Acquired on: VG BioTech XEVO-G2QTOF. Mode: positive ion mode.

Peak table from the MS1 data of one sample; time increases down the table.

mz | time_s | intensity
469.261 | 463 | 6.4e2
1003.310 | 463 | 2.1e2
268.176 | 463 | 1.4e2
197.149 | 463 | 1.4e2
199.172 | 463 | 1.4e2
139.987 | 464 | 2.9e2
90.504 | 464 | 2.9e2
131.533 | 464 | 1.5e2
156.990 | 464 | 1.4e2
184.986 | 464 | 4.0e2
94.045 | 464 | 2.0e2
525.222 | 464 | 1.7e2
471.260 | 464 | 2.6e2
1003.825 | 464 | 2.3e2
441.302 | 464 | 1.3e2
470.266 | 464 | 1.2e2
471.272 | 464 | 6.2e2
635.250 | 464 | 2.0e2
143.040 | 464 | 2.0e2
497.262 | 464 | 1.8e2
225.179 | 464 | 1.5e2
147.932 | 464 | 1.5e2
223.990 | 464 | 1.4e2
169.088 | 465 | 3.3e2
140.995 | 465 | 1.4e2
471.279 | 465 | 3.3e2
436.250 | 465 | 2.8e2
139.989 | 465 | 2.2e2
110.022 | 465 | 2.2e2
269.208 | 465 | 1.4e2
90.506 | 466 | 2.8e2
281.247 | 467 | 1.9e2
274.597 | 467 | 1.8e2
488.307 | 467 | 1.6e2
130.966 | 467 | 1.3e2
135.079 | 467 | 1.2e2
437.261 | 467 | 1.2e2
469.247 | 467 | 3.1e2
186.953 | 467 | 1.7e2
454.266 | 467 | 1.5e2
199.028 | 467 | 1.3e2
1011.482 | 467 | 1.3e2
525.228 | 467 | 3.4e2
436.263 | 467 | 2.8e2
163.040 | 467 | 1.8e2
102.033 | 467 | 1.6e2
435.237 | 468 | 2.3e2
608.289 | 468 | 1.7e2
251.202 | 468 | 2.1e2
434.242 | 468 | 3.9e2
113.017 | 469 | 2.2e2
224.169 | 469 | 2.7e2
142.122 | 470 | 2.4e2
186.975 | 470 | 1.2e2
311.194 | 470 | 1.4e2
148.061 | 470 | 1.2e2
1003.331 | 470 | 2.0e2
223.990 | 470 | 1.4e2
269.212 | 472 | 2.0e2
141.985 | 472 | 1.8e2
188.956 | 472 | 1.7e2
158.005 | 472 | 4.3e2
224.164 | 472 | 3.5e2
186.985 | 472 | 2.0e2
113.016 | 472 | 2.0e2
91.504 | 472 | 1.8e2
169.979 | 472 | 1.5e2
149.931 | 472 | 1.5e2
147.930 | 472 | 1.4e2
135.078 | 472 | 1.4e2
184.990 | 472 | 1.3e2
624.282 | 473 | 2.1e2
199.170 | 473 | 2.1e2
171.151 | 473 | 1.8e2
293.214 | 473 | 1.8e2
148.059 | 473 | 1.5e2
251.201 | 474 | 2.2e2
266.631 | 474 | 1.3e2
415.228 | 474 | 6.1e2
532.328 | 474 | 4.4e2
139.988 | 474 | 3.4e2
156.990 | 474 | 1.3e2
525.226 | 475 | 5.5e2
111.518 | 475 | 2.1e2
487.271 | 475 | 2.1e2
188.960 | 475 | 1.3e2
986.610 | 476 | 4.0e2
514.313 | 476 | 3.7e2
276.605 | 476 | 3.4e2
265.158 | 476 | 1.4e2
1003.564 | 476 | 1.4e2
268.174 | 477 | 6.8e2
123.079 | 477 | 6.4e2
417.235 | 477 | 5.5e2
943.577 | 477 | 4.9e2
963.522 | 477 | 4.8e2
511.229 | 477 | 4.6e2
275.609 | 477 | 4.1e2
417.251 | 477 | 3.4e2
112.519 | 477 | 2.0e2
163.041 | 477 | 1.8e2
1002.591 | 477 | 1.8e2
199.171 | 477 | 1.7e2
296.123 | 478 | 9.3e2
958.582 | 478 | 7.9e2
959.569 | 478 | 5.5e2
510.241 | 478 | 4.3e2
436.263 | 478 | 3.9e2
958.547 | 478 | 3.9e2
155.088 | 478 | 2.5e2
1003.583 | 478 | 2.2e2
618.332 | 478 | 1.8e2
295.208 | 478 | 1.4e2
107.085 | 478 | 1.4e2
510.219 | 478 | 1.2e2
516.343 | 481 | 5.3e2
455.275 | 481 | 3.8e2
190.956 | 481 | 1.8e2
435.247 | 481 | 3.1e2
151.035 | 481 | 1.5e2
437.269 | 482 | 5.9e2
223.988 | 482 | 1.8e2
141.982 | 482 | 1.4e2
195.992 | 482 | 1.3e2
509.237 | 483 | 4.4e2
130.007 | 483 | 3.2e2
500.341 | 483 | 2.0e2
497.285 | 483 | 1.4e2
495.261 | 483 | 1.2e2
285.181 | 483 | 2.5e2
186.981 | 483 | 2.1e2
186.956 | 483 | 1.4e2
224.165 | 483 | 3.4e2
488.324 | 483 | 1.3e2
188.958 | 484 | 1.8e2
158.962 | 484 | 3.6e2
517.335 | 484 | 2.7e2
156.996 | 484 | 1.3e2
251.203 | 484 | 1.7e2
495.253 | 485 | 2.2e2
213.184 | 485 | 1.7e2
486.281 | 485 | 1.5e2
153.128 | 485 | 1.7e2
199.171 | 485 | 1.6e2
269.213 | 485 | 1.4e2
90.505 | 485 | 3.5e2
111.521 | 485 | 3.0e2
140.996 | 485 | 2.0e2
167.142 | 485 | 1.7e2
451.256 | 485 | 1.6e2
113.019 | 485 | 1.4e2
130.051 | 485 | 1.3e2
268.182 | 485 | 2.1e2
171.143 | 485 | 2.0e2
471.293 | 485 | 1.3e2
129.127 | 486 | 1.6e2
471.272 | 486 | 2.0e2
195.994 | 486 | 1.4e2
186.980 | 486 | 2.0e2
169.975 | 486 | 1.8e2
624.291 | 486 | 1.4e2
130.966 | 486 | 1.3e2
113.016 | 487 | 2.2e2
295.229 | 487 | 1.6e2
163.039 | 487 | 1.4e2
413.224 | 487 | 1.3e2
523.214 | 487 | 2.9e2
432.230 | 487 | 2.3e2
431.220 | 488 | 5.0e2
501.342 | 488 | 2.7e2
142.123 | 488 | 1.9e2
432.217 | 488 | 1.2e2
500.332 | 489 | 6.7e2
468.252 | 489 | 1.9e2
149.929 | 489 | 1.8e2
472.304 | 490 | 5.6e2
419.257 | 490 | 5.2e2
269.189 | 490 | 4.9e2
438.274 | 490 | 3.6e2
401.248 | 490 | 2.5e2
223.986 | 490 | 1.5e2
283.169 | 490 | 7.0e2
435.252 | 490 | 7.0e2
451.246 | 490 | 4.4e2
498.323 | 490 | 3.4e2
454.271 | 490 | 3.0e2
926.568 | 490 | 1.9e2
288.126 | 490 | 1.8e2
391.263 | 490 | 1.4e2
440.285 | 490 | 1.3e2
491.226 | 490 | 4.1e2
265.158 | 491 | 6.0e2
470.287 | 491 | 5.6e2
407.213 | 491 | 1.5e2
507.216 | 491 | 4.5e2
491.218 | 491 | 3.9e2
472.289 | 491 | 1.8e2
512.297 | 491 | 1.7e2
438.261 | 491 | 1.4e2
436.255 | 491 | 2.8e2
454.259 | 491 | 2.2e2
417.239 | 491 | 2.1e2
469.250 | 491 | 1.8e2
143.038 | 491 | 1.6e2
553.317 | 491 | 1.3e2
515.323 | 492 | 5.1e2
525.246 | 492 | 4.0e2
500.303 | 492 | 2.0e2
387.198 | 492 | 1.5e2
284.173 | 492 | 1.3e2
433.227 | 492 | 2.6e2
215.178 | 492 | 3.1e2
281.247 | 492 | 2.7e2
195.990 | 492 | 1.2e2
153.128 | 492 | 1.2e2
326.245 | 493 | 3.8e2
498.315 | 493 | 3.4e2
471.267 | 493 | 2.3e2
504.301 | 493 | 1.9e2
507.202 | 493 | 2.0e2
487.277 | 493 | 1.7e2
270.193 | 493 | 1.7e2
182.961 | 493 | 1.5e2
251.203 | 493 | 1.4e2
295.209 | 494 | 1.7e2
525.257 | 494 | 3.0e2
142.120 | 494 | 2.6e2
149.131 | 494 | 1.5e2
233.186 | 494 | 3.6e2
491.208 | 494 | 1.6e2
147.932 | 494 | 2.4e2
149.931 | 494 | 1.4e2
269.189 | 495 | 4.5e2
111.521 | 495 | 3.1e2
188.954 | 495 | 1.8e2
491.327 | 495 | 1.8e2
141.982 | 495 | 1.5e2
268.176 | 495 | 1.4e2
169.080 | 495 | 1.9e2
471.280 | 495 | 1.7e2
295.203 | 495 | 1.4e2
423.284 | 495 | 1.3e2
415.217 | 495 | 2.2e2
148.058 | 495 | 1.4e2
499.323 | 495 | 1.4e2
490.314 | 496 | 2.7e2
223.986 | 496 | 1.4e2
176.088 | 496 | 1.3e2
171.140 | 496 | 1.3e2
158.960 | 496 | 3.3e2
281.241 | 496 | 2.9e2
624.281 | 496 | 1.3e2
171.101 | 496 | 2.7e2
483.250 | 496 | 2.1e2
490.301 | 496 | 1.7e2
518.370 | 496 | 1.3e2
518.347 | 497 | 5.2e2
453.261 | 497 | 2.4e2
454.259 | 497 | 2.0e2
265.152 | 497 | 1.5e2
419.259 | 497 | 3.9e2
455.273 | 497 | 2.8e2
470.286 | 497 | 1.7e2
151.074 | 497 | 1.6e2
267.173 | 497 | 4.1e2
511.245 | 497 | 3.1e2
269.194 | 497 | 1.8e2
91.504 | 497 | 1.5e2
511.224 | 497 | 1.5e2
437.267 | 497 | 4.2e2
110.019 | 497 | 3.4e2
483.243 | 497 | 2.7e2
516.336 | 497 | 2.2e2
190.956 | 497 | 1.9e2
140.994 | 497 | 1.4e2
498.323 | 497 | 1.4e2
163.037 | 498 | 2.2e2
518.341 | 498 | 3.8e2
223.990 | 499 | 1.6e2
131.533 | 499 | 1.5e2
281.245 | 500 | 3.4e2
90.501 | 500 | 2.3e2
279.232 | 500 | 2.0e2
130.007 | 500 | 2.7e2
518.355 | 500 | 2.7e2
111.117 | 500 | 2.2e2
295.224 | 500 | 1.4e2
142.122 | 500 | 2.4e2
199.168 | 500 | 2.1e2
94.044 | 500 | 1.6e2
213.179 | 500 | 1.5e2
169.978 | 500 | 1.3e2
406.280 | 500 | 1.9e2
112.519 | 500 | 1.8e2
297.240 | 501 | 1.3e2
111.113 | 501 | 1.3e2
405.277 | 501 | 4.0e2
367.159 | 501 | 2.4e2
153.127 | 501 | 1.6e2
335.198 | 501 | 1.4e2
493.237 | 501 | 1.7e2
85.076 | 501 | 1.6e2
437.262 | 502 | 2.7e2
358.172 | 502 | 2.0e2
153.131 | 502 | 1.4e2
420.261 | 502 | 1.3e2
715.336 | 502 | 5.9e2
500.339 | 502 | 2.9e2
131.535 | 502 | 1.8e2
156.988 | 502 | 1.7e2
443.319 | 502 | 5.5e2
335.253 | 502 | 3.8e2
449.230 | 502 | 2.5e2
453.259 | 502 | 2.2e2
251.158 | 502 | 1.9e2
188.956 | 502 | 1.3e2
229.143 | 502 | 1.3e2
443.325 | 503 | 3.0e2
367.659 | 503 | 2.1e2
279.229 | 503 | 4.1e2
267.170 | 503 | 3.9e2
694.406 | 503 | 3.9e2
148.062 | 503 | 1.5e2
139.991 | 503 | 1.5e2
497.312 | 503 | 7.8e2
368.149 | 503 | 5.2e2
267.173 | 503 | 5.1e2
659.356 | 503 | 2.9e2
660.367 | 503 | 2.2e2
515.326 | 503 | 2.0e2
435.258 | 503 | 1.3e2
335.257 | 504 | 8.9e2
261.221 | 504 | 8.0e2
224.164 | 504 | 5.9e2
350.173 | 504 | 5.0e2
453.263 | 504 | 4.2e2
281.249 | 504 | 3.5e2
262.226 | 504 | 3.2e2
443.305 | 504 | 3.1e2
497.299 | 504 | 3.1e2
243.208 | 504 | 2.6e2
358.166 | 504 | 2.1e2
515.318 | 504 | 2.0e2
297.243 | 504 | 1.8e2
130.048 | 504 | 1.6e2
705.331 | 504 | 1.6e2
517.324 | 504 | 1.6e2
121.065 | 504 | 1.3e2
699.358 | 504 | 1.3e2
149.134 | 504 | 1.3e2
405.263 | 504 | 1.3e2
295.232 | 504 | 1.2e2
367.149 | 504 | 8.5e2
488.303 | 504 | 2.8e2
224.167 | 504 | 2.5e2
193.156 | 504 | 1.4e2
716.341 | 505 | 2.0e2
611.166 | 505 | 1.7e2
351.175 | 505 | 2.0e2
336.266 | 505 | 1.5e2
309.202 | 505 | 2.4e2
608.287 | 505 | 1.4e2
367.152 | 506 | 6.4e2
453.267 | 506 | 1.4e2
223.988 | 507 | 1.3e2
158.960 | 507 | 2.1e2
90.507 | 507 | 2.8e2
91.503 | 507 | 1.7e2
297.240 | 508 | 2.3e2
163.038 | 508 | 1.9e2
113.016 | 509 | 2.8e2
141.980 | 509 | 1.6e2
381.080 | 509 | 1.4e2
121.064 | 509 | 1.3e2
476.279 | 509 | 9.0e2
498.324 | 509 | 8.6e2
491.222 | 509 | 3.6e2
111.522 | 509 | 2.7e2
135.081 | 509 | 1.7e2
147.932 | 509 | 1.4e2
335.266 | 510 | 2.8e2
169.081 | 510 | 1.9e2
153.130 | 510 | 1.6e2
399.229 | 510 | 1.4e2
417.247 | 510 | 7.8e2
224.162 | 510 | 4.0e2
335.258 | 510 | 3.3e2
418.245 | 510 | 2.5e2
484.303 | 510 | 2.1e2
451.248 | 510 | 2.0e2
436.249 | 510 | 1.4e2
493.277 | 510 | 1.3e2
491.213 | 511 | 3.4e2
493.286 | 511 | 1.3e2
437.262 | 511 | 2.7e2
171.148 | 511 | 1.7e2
471.291 | 511 | 1.7e2
281.250 | 511 | 1.3e2
181.122 | 511 | 4.0e2
499.329 | 511 | 2.3e2
